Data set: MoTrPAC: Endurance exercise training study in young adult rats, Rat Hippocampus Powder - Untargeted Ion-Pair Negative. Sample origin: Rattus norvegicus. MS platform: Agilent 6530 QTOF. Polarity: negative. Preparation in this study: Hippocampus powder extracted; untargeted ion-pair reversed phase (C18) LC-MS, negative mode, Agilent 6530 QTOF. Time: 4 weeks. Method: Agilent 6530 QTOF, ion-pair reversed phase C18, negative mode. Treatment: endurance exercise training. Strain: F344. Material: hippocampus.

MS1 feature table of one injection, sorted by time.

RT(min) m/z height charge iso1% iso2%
13.70 727.035 3.2e3 1 49 73
13.70 819.052 2.7e3 1 56 -
13.70 763.038 2.4e3 - - -
13.70 709.041 2.3e3 1 62 -
13.70 707.027 2.3e3 - - -
13.70 829.044 2.3e3 - - -
13.70 681.018 1.8e3 - - -
13.70 824.058 1.7e3 - - -
13.70 776.047 1.7e3 - - -
13.70 800.053 1.7e3 - - -
13.70 1033.990 1.7e3 - - -
13.70 589.020 1.3e3 - - -
13.70 646.036 1.3e3 - - -
13.70 846.047 1.2e3 - - -
13.70 596.008 1.1e3 - - -
13.70 909.083 1.1e3 - - -
13.72 835.055 2.6e3 1 68 -
13.72 745.036 2.4e3 1 69 -
13.72 661.023 1.9e3 - - -
13.72 740.046 1.9e3 - - -
13.72 778.048 1.9e3 - - -
13.72 767.048 1.8e3 - - -
13.72 772.053 1.8e3 - - -
13.72 816.049 1.7e3 - - -
13.72 766.048 1.7e3 - - -
13.72 665.028 1.7e3 - - -
13.72 722.058 1.6e3 - - -
13.72 643.024 1.5e3 - - -
13.72 607.017 1.5e3 - - -
13.72 810.060 1.4e3 - - -
13.72 635.020 1.3e3 - - -
13.72 680.032 1.3e3 - - -
13.74 793.052 2.7e3 - - -
13.74 717.027 2.1e3 - - -
13.74 842.044 1.9e3 - - -
13.74 855.065 1.8e3 1 79 -
13.74 816.066 1.7e3 - - -
13.74 786.049 1.7e3 - - -
13.74 818.058 1.7e3 - - -
13.74 864.066 1.7e3 - - -
13.74 806.050 1.7e3 - - -
13.74 720.050 1.5e3 - - -
13.74 660.047 1.4e3 - - -
13.74 860.059 1.3e3 - - -
13.74 625.019 1.3e3 - - -
13.74 500.251 1.2e3 - - -
13.75 757.526 3.2e3 1 41 -
13.75 486.876 2.6e3 - - -
13.75 777.031 2.4e3 - - -
13.75 869.064 2.2e3 - - -
13.75 677.034 1.9e3 - - -
13.75 703.025 1.8e3 - - -
13.75 826.051 1.8e3 - - -
13.75 840.065 1.7e3 - - -
13.75 865.066 1.7e3 1 82 -
13.75 832.592 1.7e3 - - -
13.75 613.022 1.5e3 - - -
13.75 890.066 1.4e3 - - -
13.75 886.071 1.4e3 - - -
13.75 901.050 1.3e3 - - -
13.75 696.031 1.2e3 - - -
13.75 912.071 1.2e3 - - -
13.75 621.013 1.2e3 - - -
13.75 609.026 1.1e3 - - -
13.75 511.016 1.1e3 - - -
13.75 903.055 1.1e3 - - -
13.77 141.017 4.7e3 - - -
13.77 525.343 4.4e3 1 54 -
13.77 995.660 2.6e3 - - -
13.77 796.496 2.2e3 1 58 -
13.77 835.569 2.1e3 - - -
13.77 742.052 1.9e3 - - -
13.77 848.061 1.9e3 - - -
13.77 712.033 1.6e3 - - -
13.77 647.019 1.6e3 - - -
13.77 567.391 1.5e3 - - -
13.77 705.027 1.5e3 - - -
13.77 793.524 1.5e3 - - -
13.77 734.038 1.5e3 - - -
13.77 686.042 1.4e3 - - -
13.77 907.063 1.3e3 - - -
13.79 798.059 2.2e3 - - -
13.79 804.529 1.9e3 - - -
13.79 790.053 1.8e3 - - -
13.79 722.045 1.7e3 - - -
13.79 694.032 1.4e3 - - -
13.79 893.063 1.3e3 - - -
13.79 947.087 1.2e3 - - -
13.79 601.010 1.2e3 - - -
13.79 942.071 1.2e3 - - -
13.79 878.071 1.1e3 - - -
13.80 719.027 2.2e3 - - -
13.80 731.023 2.1e3 1 65 -
13.80 781.038 2.0e3 - - -
13.80 812.052 1.9e3 - - -
13.80 754.049 1.9e3 - - -
13.80 804.064 1.8e3 - - -
13.80 711.029 1.8e3 - - -
13.80 782.480 1.7e3 - - -
13.80 764.037 1.5e3 - - -
